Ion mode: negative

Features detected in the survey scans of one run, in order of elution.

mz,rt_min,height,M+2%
140.900,18.59,2.0e1,-
142.900,18.59,1.3e1,-
477.662,18.60,6.4e0,-
394.824,18.62,2.3e1,-
188.886,18.62,1.2e1,-
536.725,18.64,1.1e1,-
262.825,18.65,1.5e1,-
444.694,18.65,1.0e1,-
270.861,18.65,8.1e0,-
525.624,18.65,7.1e0,-
310.790,18.67,2.3e1,-
300.787,18.69,2.3e1,-
298.786,18.69,1.9e1,-
476.669,18.69,6.1e0,-
272.797,18.71,5.1e0,-
454.702,18.72,9.1e0,-
220.830,18.74,1.7e1,-
192.890,18.74,8.1e0,-
310.783,18.77,1.3e1,-
240.867,18.77,7.1e0,-
115.921,18.77,6.1e0,-
105.938,18.77,5.1e0,-
274.852,18.79,7.9e0,-
450.698,18.81,1.3e1,-
249.811,18.81,8.6e0,-
218.828,18.82,1.4e1,-
357.714,18.82,6.1e0,-
504.629,18.84,6.1e0,-
247.940,18.86,2.2e1,-
299.795,18.86,1.7e1,-
233.816,18.86,8.1e0,-
408.715,18.86,5.6e0,-
566.678,18.88,8.1e0,-
496.710,18.88,7.1e0,-
234.876,18.88,5.1e0,-
392.836,18.89,1.6e1,-
352.853,18.89,1.4e1,-
375.718,18.89,7.1e0,-
184.896,18.89,6.1e0,-
298.796,18.91,1.4e1,-
187.891,18.91,1.2e1,-
392.819,18.93,1.6e1,-
435.651,18.93,6.9e0,-
358.715,18.94,7.1e0,-
309.860,18.94,7.1e0,-
531.682,18.94,5.6e0,-
307.787,18.96,2.5e1,-
438.688,18.96,6.1e0,-
216.828,18.98,1.7e1,-
393.832,18.98,1.5e1,-
184.888,18.98,8.1e0,-
672.606,18.98,5.2e0,-
445.671,18.98,5.1e0,-
667.551,18.98,3.6e0,-
310.790,18.99,1.8e1,-
188.888,18.99,1.2e1,-
534.711,18.99,7.1e0,-
429.795,18.99,7.1e0,-
576.686,18.99,5.2e0,-
215.821,19.01,7.1e0,-
538.723,19.01,6.1e0,-
498.752,19.01,5.1e0,-
175.872,19.01,4.1e0,-
596.674,19.01,4.0e0,-
259.823,19.03,1.2e1,-
482.670,19.03,4.1e0,-
361.719,19.05,1.1e1,-
316.860,19.05,7.1e0,-
188.885,19.06,9.0e0,-
186.934,19.06,3.0e0,-
469.745,19.10,6.1e0,-
229.819,19.10,3.0e0,-
310.783,19.11,1.4e1,-
184.891,19.13,8.1e0,-
129.932,19.15,3.0e0,-
222.830,19.16,9.1e0,-
183.909,19.16,3.0e0,-
214.832,19.18,9.1e0,-
192.894,19.20,5.1e0,-
414.766,19.20,5.1e0,-
392.826,19.22,1.8e1,-
102.950,19.22,1.4e1,-
444.692,19.22,8.1e0,-
299.790,19.23,1.4e1,-
534.732,19.23,7.5e0,-
307.866,19.23,7.1e0,-
328.921,19.23,4.1e0,-
396.824,19.25,1.4e1,-
238.871,19.25,6.5e0,-
190.888,19.27,1.1e1,-
190.926,19.27,1.1e1,-
591.670,19.27,6.1e0,-
496.737,19.28,9.1e0,-
410.716,19.28,4.1e0,-
590.631,19.30,4.1e0,-
419.768,19.30,4.1e0,-
749.538,19.33,5.1e0,-
233.824,19.35,5.1e0,-
215.829,19.37,8.1e0,-
264.820,19.37,5.1e0,-
270.863,19.39,1.1e1,-
245.820,19.39,7.1e0,-
214.824,19.40,6.1e0,-
